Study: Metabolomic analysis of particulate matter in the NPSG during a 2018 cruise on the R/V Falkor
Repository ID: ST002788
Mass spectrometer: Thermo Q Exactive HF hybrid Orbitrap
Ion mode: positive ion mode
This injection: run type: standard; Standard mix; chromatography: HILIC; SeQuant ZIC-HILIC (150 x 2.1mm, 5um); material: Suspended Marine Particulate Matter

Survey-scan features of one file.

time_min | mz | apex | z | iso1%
2.17 | 189.113 | 5.4e4 | - | -
2.17 | 340.197 | 5.1e4 | - | -
2.17 | 422.239 | 4.8e4 | - | -
2.19 | 165.091 | 1.8e5 | - | -
2.19 | 125.060 | 1.8e5 | - | -
2.19 | 219.175 | 1.8e5 | - | -
2.19 | 243.123 | 1.6e5 | - | -
2.19 | 334.150 | 1.5e5 | - | -
2.19 | 201.112 | 1.5e5 | - | -
2.19 | 187.144 | 1.4e5 | - | -
2.19 | 181.086 | 1.2e5 | - | -
2.19 | 262.129 | 1.1e5 | - | -
2.19 | 195.102 | 1.1e5 | - | -
2.19 | 318.155 | 8.9e4 | - | -
2.19 | 211.097 | 8.7e4 | - | -
2.19 | 296.170 | 7.9e4 | - | -
2.19 | 210.113 | 7.9e4 | - | -
2.19 | 198.149 | 6.7e4 | - | -
2.20 | 347.103 | 1.7e5 | - | -
2.20 | 110.060 | 1.7e5 | - | -
2.20 | 247.167 | 1.5e5 | - | -
2.20 | 166.086 | 1.3e5 | - | -
2.20 | 185.117 | 1.3e5 | - | -
2.20 | 167.071 | 1.2e5 | - | -
2.20 | 227.092 | 1.1e5 | - | -
2.20 | 143.070 | 7.2e4 | - | -
2.20 | 147.080 | 6.0e4 | - | -
2.20 | 83.050 | 5.9e4 | - | -
2.20 | 226.144 | 5.5e4 | - | -
2.20 | 193.086 | 5.4e4 | - | -
2.20 | 207.102 | 5.1e4 | - | -
2.20 | 192.102 | 4.6e4 | - | -
2.22 | 120.066 | 1.7e5 | - | -
2.22 | 125.091 | 6.2e4 | - | -
2.22 | 197.081 | 4.7e4 | - | -
2.22 | 112.087 | 4.6e4 | - | -
2.22 | 136.076 | 4.5e4 | - | -
2.23 | 185.081 | 1.8e5 | - | -
2.23 | 155.070 | 1.7e5 | - | -
2.23 | 153.055 | 1.5e5 | - | -
2.23 | 211.144 | 8.7e4 | - | -
2.23 | 226.108 | 7.7e4 | - | -
2.23 | 315.301 | 7.2e4 | - | -
2.23 | 89.060 | 5.8e4 | - | -
2.25 | 101.024 | 1.6e5 | - | -
2.25 | 217.160 | 1.0e5 | - | -
2.25 | 64.017 | 6.8e4 | - | -
2.25 | 214.108 | 6.0e4 | - | -
2.25 | 138.103 | 5.7e4 | - | -
2.25 | 106.066 | 5.5e4 | - | -
2.26 | 156.102 | 9.1e4 | - | -
2.26 | 175.179 | 8.0e4 | - | -
2.28 | 158.015 | 7.5e4 | - | -
2.31 | 117.091 | 6.2e4 | - | -
2.31 | 138.066 | 5.5e4 | - | -
2.31 | 102.067 | 4.2e4 | - | -
2.32 | 76.076 | 9.0e4 | - | -
2.32 | 69.034 | 7.0e4 | - | -
2.32 | 149.060 | 5.2e4 | - | -
2.34 | 239.021 | 1.6e5 | - | -
2.34 | 212.128 | 1.3e5 | - | -
2.34 | 140.004 | 1.3e5 | - | -
2.34 | 269.010 | 1.2e5 | - | -
2.34 | 174.113 | 1.1e5 | - | -
2.34 | 197.009 | 1.1e5 | - | -
2.34 | 103.051 | 1.0e5 | - | -
2.34 | 236.150 | 9.2e4 | - | -
2.34 | 118.123 | 6.7e4 | - | -
2.34 | 230.102 | 6.1e4 | - | -
2.34 | 187.144 | 5.8e4 | - | -
2.34 | 275.091 | 5.8e4 | - | -
2.34 | 244.118 | 5.8e4 | - | -
2.34 | 272.149 | 5.7e4 | - | -
2.34 | 138.028 | 5.3e4 | - | -
2.34 | 201.039 | 4.6e4 | - | -
2.34 | 311.185 | 4.4e4 | - | -
2.35 | 269.135 | 1.8e5 | - | -
2.35 | 199.041 | 1.8e5 | - | -
2.35 | 313.001 | 1.4e5 | - | -
2.35 | 180.044 | 9.4e4 | - | -
2.35 | 155.982 | 8.0e4 | - | -
2.35 | 296.772 | 7.8e4 | - | -
2.35 | 336.129 | 7.3e4 | - | -
2.35 | 299.430 | 7.2e4 | - | -
2.35 | 241.019 | 7.2e4 | - | -
2.35 | 160.097 | 7.0e4 | - | -
2.35 | 250.054 | 6.2e4 | - | -
2.35 | 264.192 | 6.1e4 | - | -
2.35 | 606.130 | 6.0e4 | - | -
2.35 | 122.547 | 5.8e4 | - | -
2.35 | 154.098 | 5.5e4 | - | -
2.35 | 88.040 | 5.5e4 | - | -
2.35 | 206.905 | 4.9e4 | - | -
2.35 | 205.377 | 4.8e4 | - | -
2.35 | 142.086 | 4.7e4 | - | -
2.35 | 167.143 | 4.7e4 | - | -
2.37 | 288.108 | 1.8e5 | - | -
2.37 | 228.072 | 1.1e5 | - | -
2.37 | 126.041 | 9.1e4 | - | -
2.37 | 190.079 | 6.8e4 | - | -
2.37 | 165.051 | 5.8e4 | - | -
2.37 | 172.181 | 5.8e4 | - | -
2.37 | 217.071 | 5.7e4 | - | -
2.37 | 240.123 | 5.2e4 | - | -
2.37 | 127.050 | 4.7e4 | - | -
2.37 | 123.007 | 4.2e4 | - | -
2.38 | 102.055 | 1.3e5 | - | -
2.38 | 225.207 | 1.3e5 | - | -
2.38 | 95.546 | 6.2e4 | - | -
2.38 | 233.113 | 5.9e4 | - | -
2.38 | 227.329 | 5.8e4 | - | -
2.38 | 111.040 | 5.8e4 | - | -
2.38 | 196.082 | 5.0e4 | - | -
2.38 | 288.289 | 4.9e4 | - | -
2.38 | 434.238 | 4.2e4 | - | -
2.40 | 119.035 | 1.1e5 | - | -
2.40 | 102.022 | 8.5e4 | - | -
2.40 | 271.985 | 7.5e4 | - | -
2.40 | 275.149 | 4.9e4 | - | -
2.40 | 179.143 | 4.8e4 | - | -
2.40 | 376.197 | 4.8e4 | - | -
2.41 | 151.062 | 1.4e5 | - | -
2.41 | 142.054 | 8.7e4 | - | -
2.41 | 549.080 | 8.6e4 | - | -
2.41 | 269.987 | 7.8e4 | - | -
2.41 | 163.033 | 5.8e4 | - | -
2.41 | 105.074 | 5.7e4 | - | -
2.41 | 374.217 | 5.5e4 | - | -
2.41 | 315.180 | 5.2e4 | - | -
2.41 | 125.020 | 4.9e4 | - | -
2.43 | 593.135 | 1.1e5 | - | -
2.43 | 254.087 | 9.5e4 | - | -
2.43 | 192.095 | 6.5e4 | - | -
2.43 | 101.026 | 6.5e4 | - | -
2.45 | 237.987 | 7.8e4 | - | -
2.45 | 252.144 | 6.1e4 | - | -
2.45 | 88.051 | 5.8e4 | - | -
2.45 | 82.066 | 4.6e4 | - | -
2.45 | 167.118 | 4.2e4 | - | -
2.46 | 88.048 | 1.1e5 | - | -
2.48 | 133.086 | 5.2e4 | - | -
2.48 | 117.091 | 4.6e4 | - | -
2.49 | 402.119 | 1.3e5 | - | -
2.49 | 178.123 | 6.7e4 | - | -
2.49 | 278.123 | 5.7e4 | - | -
2.49 | 137.082 | 5.4e4 | - | -
2.49 | 244.191 | 5.3e4 | - | -
2.49 | 259.008 | 4.8e4 | - | -
2.49 | 610.132 | 4.6e4 | - | -
2.49 | 290.269 | 4.6e4 | - | -
2.49 | 153.066 | 4.0e4 | - | -
2.50 | 207.106 | 1.5e5 | - | -
2.50 | 396.223 | 5.3e4 | - | -
2.50 | 186.160 | 4.8e4 | - | -
2.50 | 149.060 | 4.3e4 | - | -
2.52 | 126.078 | 6.2e4 | - | -
2.52 | 119.061 | 5.2e4 | - | -
2.52 | 143.070 | 4.5e4 | - | -
2.52 | 102.067 | 4.2e4 | - | -
2.53 | 164.082 | 9.3e4 | - | -
2.53 | 126.092 | 4.2e4 | - | -
2.55 | 188.071 | 8.8e4 | - | -
2.55 | 83.050 | 5.3e4 | - | -
2.55 | 158.081 | 5.3e4 | - | -
2.55 | 172.181 | 4.8e4 | - | -
2.58 | 143.067 | 9.1e4 | - | -
2.58 | 96.045 | 8.1e4 | - | -
2.58 | 158.027 | 6.1e4 | - | -
2.58 | 165.063 | 6.0e4 | - | -
2.58 | 105.954 | 5.7e4 | - | -
2.58 | 216.123 | 5.5e4 | - | -
2.58 | 153.127 | 5.1e4 | - | -
2.58 | 191.107 | 5.0e4 | - | -
2.58 | 189.113 | 4.7e4 | - | -
2.58 | 340.197 | 3.9e4 | - | -
2.58 | 124.004 | 3.7e4 | - | -
2.59 | 346.222 | 8.3e4 | - | -
2.59 | 115.123 | 5.8e4 | - | -
2.59 | 251.128 | 5.3e4 | - | -
2.59 | 163.033 | 5.2e4 | - | -
2.59 | 442.869 | 4.8e4 | - | -
2.59 | 264.181 | 4.4e4 | - | -
2.61 | 151.148 | 5.6e4 | - | -
2.61 | 107.050 | 4.5e4 | - | -
2.61 | 105.066 | 4.0e4 | - | -
2.63 | 305.128 | 1.5e5 | - | -
2.63 | 199.181 | 4.5e4 | - | -
2.63 | 90.055 | 4.0e4 | - | -
2.64 | 198.149 | 4.3e4 | - | -
2.64 | 272.149 | 4.3e4 | - | -
2.66 | 183.138 | 5.8e4 | - | -
2.67 | 129.066 | 4.1e4 | - | -
2.69 | 85.077 | 7.6e4 | - | -
2.69 | 157.097 | 5.1e4 | - | -
2.69 | 331.175 | 5.0e4 | - | -
2.69 | 313.143 | 3.9e4 | - | -
2.72 | 228.159 | 4.2e4 | - | -
2.72 | 89.060 | 3.9e4 | - | -
2.72 | 193.134 | 3.8e4 | - | -
2.74 | 124.053 | 1.3e5 | - | -
2.74 | 202.108 | 4.7e4 | - | -
2.74 | 119.069 | 4.2e4 | - | -
2.74 | 378.249 | 4.1e4 | - | -
2.75 | 127.050 | 9.1e4 | - | -
2.75 | 101.026 | 5.5e4 | - | -
2.75 | 313.164 | 5.0e4 | - | -
2.75 | 357.190 | 4.1e4 | - | -
2.78 | 249.083 | 1.1e5 | - | -
2.78 | 229.107 | 5.1e4 | - | -
2.81 | 190.050 | 1.0e5 | - | -
2.83 | 285.133 | 5.4e4 | - | -
2.83 | 230.039 | 4.2e4 | - | -
2.84 | 294.952 | 5.1e4 | - | -
2.84 | 150.103 | 4.6e4 | - | -
2.84 | 138.099 | 4.1e4 | - | -
2.84 | 96.089 | 3.7e4 | - | -
2.86 | 95.049 | 9.0e4 | - | -
2.86 | 97.040 | 8.3e4 | - | -
2.86 | 179.143 | 5.7e4 | - | -
2.86 | 224.128 | 4.7e4 | - | -
2.86 | 149.060 | 4.6e4 | - | -
2.86 | 289.164 | 4.4e4 | - | -
2.86 | 288.290 | 3.9e4 | - | -
2.87 | 424.254 | 5.4e4 | - | -
2.87 | 218.103 | 4.8e4 | - | -
2.87 | 262.129 | 4.3e4 | - | -
2.87 | 207.124 | 3.8e4 | - | -
2.89 | 231.073 | 9.4e4 | - | -
2.89 | 138.103 | 5.3e4 | - | -
2.89 | 225.123 | 4.1e4 | - | -
2.90 | 180.138 | 9.0e4 | - | -
2.90 | 390.248 | 4.9e4 | - | -
2.90 | 149.133 | 4.4e4 | - | -
2.90 | 216.124 | 4.3e4 | - | -
2.90 | 432.259 | 4.1e4 | - | -
2.92 | 215.164 | 1.1e5 | - | -
2.92 | 313.044 | 7.6e4 | - | -
2.92 | 338.217 | 7.5e4 | - | -
2.92 | 95.049 | 7.5e4 | - | -
2.92 | 212.061 | 7.2e4 | - | -
2.92 | 113.096 | 6.1e4 | - | -
2.92 | 129.066 | 4.5e4 | - | -
2.92 | 346.186 | 4.5e4 | - | -
2.92 | 271.116 | 4.4e4 | - | -
2.92 | 422.275 | 4.1e4 | - | -
2.93 | 275.149 | 5.7e4 | - | -
2.95 | 227.212 | 8.0e4 | - | -
2.95 | 93.041 | 6.4e4 | - | -
2.95 | 404.228 | 6.0e4 | - | -
2.95 | 253.180 | 5.9e4 | - | -
2.95 | 234.077 | 5.7e4 | - | -
2.96 | 434.239 | 7.1e4 | - | -
2.96 | 143.070 | 5.8e4 | - | -
2.96 | 250.093 | 5.2e4 | - | -
2.98 | 360.201 | 6.6e4 | - | -
2.98 | 239.164 | 6.1e4 | - | -
2.98 | 199.133 | 5.7e4 | - | -
2.98 | 273.170 | 4.5e4 | - | -
2.99 | 229.107 | 7.4e4 | - | -
2.99 | 214.144 | 5.8e4 | - | -
2.99 | 244.191 | 5.3e4 | - | -
2.99 | 318.155 | 5.0e4 | - | -
3.01 | 103.956 | 1.7e5 | - | -
3.01 | 304.175 | 1.7e5 | - | -
3.01 | 241.003 | 7.0e4 | - | -
3.01 | 327.180 | 5.7e4 | - | -
3.01 | 404.264 | 5.4e4 | - | -
3.01 | 140.079 | 5.4e4 | - | -
3.01 | 335.189 | 4.8e4 | - | -
3.01 | 71.050 | 4.5e4 | - | -
3.02 | 376.233 | 1.4e5 | - | -
3.02 | 213.149 | 1.1e5 | - | -
3.02 | 413.987 | 8.0e4 | - | -
3.02 | 133.051 | 8.0e4 | - | -
3.02 | 105.954 | 7.3e4 | - | -
3.02 | 287.149 | 6.4e4 | - | -
3.02 | 243.207 | 5.9e4 | - | -
3.02 | 172.133 | 5.1e4 | - | -
3.02 | 348.238 | 4.8e4 | - | -
3.04 | 94.041 | 1.5e5 | - | -
3.04 | 271.154 | 1.0e5 | - | -
3.04 | 436.254 | 9.9e4 | - | -
3.04 | 186.113 | 9.7e4 | - | -
3.04 | 128.082 | 8.8e4 | - | -
3.04 | 209.154 | 7.4e4 | - | -
3.04 | 438.270 | 7.2e4 | - | -
3.04 | 187.144 | 6.2e4 | - | -
3.04 | 420.223 | 5.9e4 | - | -
3.04 | 185.154 | 5.4e4 | - | -
3.04 | 224.128 | 4.9e4 | - | -
3.04 | 223.097 | 4.8e4 | - | -
3.04 | 344.207 | 4.5e4 | - | -
3.04 | 452.249 | 4.2e4 | - | -
3.05 | 117.055 | 8.1e4 | - | -
3.05 | 96.056 | 8.0e4 | - | -
3.05 | 422.239 | 7.0e4 | - | -
3.05 | 222.149 | 6.4e4 | - | -
3.05 | 251.164 | 5.6e4 | - | -
3.05 | 159.117 | 5.3e4 | - | -
3.07 | 149.604 | 1.3e5 | - | -
3.07 | 237.148 | 9.0e4 | - | -
3.07 | 306.155 | 9.0e4 | - | -
3.07 | 354.940 | 8.1e4 | - | -
3.07 | 390.249 | 7.2e4 | - | -
3.07 | 256.264 | 6.8e4 | - | -
3.07 | 221.117 | 6.0e4 | - | -
3.07 | 148.062 | 6.0e4 | - | -
3.07 | 153.127 | 5.9e4 | - | -
3.08 | 280.263 | 1.4e5 | - | -
3.08 | 301.165 | 1.2e5 | - | -
3.08 | 140.082 | 1.2e5 | - | -
3.08 | 196.046 | 1.1e5 | - | -
3.08 | 310.310 | 9.8e4 | - | -
3.08 | 73.077 | 9.0e4 | - | -
3.08 | 152.107 | 8.3e4 | - | -
3.08 | 374.217 | 8.2e4 | - | -
3.08 | 108.056 | 8.0e4 | - | -
3.08 | 228.015 | 7.9e4 | - | -
3.08 | 225.149 | 6.8e4 | - | -
3.08 | 360.238 | 6.8e4 | - | -
3.08 | 450.270 | 6.2e4 | - | -
3.08 | 190.079 | 6.0e4 | - | -
3.08 | 101.026 | 5.6e4 | - | -
3.08 | 262.129 | 5.2e4 | - | -
3.08 | 346.186 | 5.1e4 | - | -
3.10 | 95.050 | 1.5e5 | - | -
3.10 | 135.054 | 1.4e5 | - | -
3.10 | 382.244 | 1.2e5 | - | -
3.10 | 269.138 | 9.2e4 | - | -
3.10 | 396.037 | 8.3e4 | - | -
3.10 | 311.185 | 7.3e4 | - | -
3.10 | 331.175 | 7.1e4 | - | -
3.10 | 178.123 | 6.5e4 | - | -
3.10 | 434.275 | 6.3e4 | - | -
3.10 | 272.149 | 6.2e4 | - | -
3.10 | 202.108 | 5.8e4 | - | -
3.10 | 216.123 | 5.4e4 | - | -
3.10 | 143.081 | 5.2e4 | - | -
3.10 | 402.249 | 4.9e4 | - | -
3.11 | 378.212 | 1.7e5 | - | -
3.11 | 108.043 | 1.5e5 | - | -
3.11 | 274.274 | 9.8e4 | - | -
3.11 | 336.326 | 9.5e4 | - | -
3.11 | 255.024 | 8.8e4 | - | -
3.11 | 103.051 | 8.6e4 | - | -
3.11 | 299.149 | 7.6e4 | - | -
3.11 | 396.223 | 7.1e4 | - | -
3.11 | 64.017 | 6.3e4 | - | -
3.11 | 143.107 | 5.7e4 | - | -
3.11 | 422.275 | 5.7e4 | - | -
3.11 | 175.098 | 4.5e4 | - | -
3.11 | 340.196 | 4.5e4 | - | -
3.13 | 237.072 | 1.4e5 | - | -
3.13 | 180.102 | 1.1e5 | - | -
3.13 | 519.051 | 1.1e5 | - | -
3.13 | 269.175 | 8.2e4 | - | -
3.13 | 165.062 | 8.1e4 | - | -
3.13 | 313.143 | 7.9e4 | - | -
3.13 | 582.221 | 7.7e4 | - | -
3.13 | 444.867 | 7.6e4 | - | -
3.13 | 410.238 | 7.4e4 | - | -
3.13 | 245.139 | 7.4e4 | - | -
3.13 | 210.113 | 7.3e4 | - | -
3.13 | 109.051 | 7.3e4 | - | -
3.13 | 91.042 | 7.2e4 | - | -
3.13 | 315.180 | 7.2e4 | - | -
3.13 | 149.941 | 6.6e4 | - | -
3.13 | 325.202 | 6.3e4 | - | -
3.13 | 445.116 | 6.1e4 | - | -
3.13 | 226.107 | 5.9e4 | - | -
3.13 | 149.133 | 5.8e4 | - | -
3.13 | 198.149 | 5.8e4 | - | -
3.13 | 125.090 | 5.3e4 | - | -
3.13 | 96.045 | 4.9e4 | - | -
3.13 | 196.097 | 4.4e4 | - | -
3.14 | 150.553 | 1.3e5 | - | -
3.14 | 92.058 | 1.1e5 | - | -
3.14 | 503.006 | 1.1e5 | - | -
3.14 | 227.323 | 9.0e4 | - | -
3.14 | 503.092 | 8.5e4 | - | -
3.14 | 442.869 | 8.2e4 | - | -
3.14 | 107.050 | 8.0e4 | - | -
3.14 | 753.191 | 8.0e4 | - | -
3.14 | 133.101 | 7.8e4 | - | -
3.14 | 157.170 | 7.5e4 | - | -
3.14 | 390.212 | 6.9e4 | - | -
3.14 | 651.160 | 6.2e4 | - | -
3.14 | 324.846 | 6.0e4 | - | -
3.14 | 105.045 | 6.0e4 | - | -
3.16 | 93.041 | 9.4e4 | - | -
3.16 | 341.196 | 8.1e4 | - | -
3.16 | 334.222 | 7.9e4 | - | -
3.16 | 418.243 | 7.8e4 | - | -
3.16 | 312.910 | 5.5e4 | - | -
3.17 | 103.956 | 1.6e5 | - | -
3.17 | 121.966 | 9.0e4 | - | -
3.17 | 277.199 | 8.2e4 | - | -
3.17 | 239.022 | 7.9e4 | - | -
3.17 | 424.254 | 5.9e4 | - | -
3.17 | 448.254 | 5.3e4 | - | -
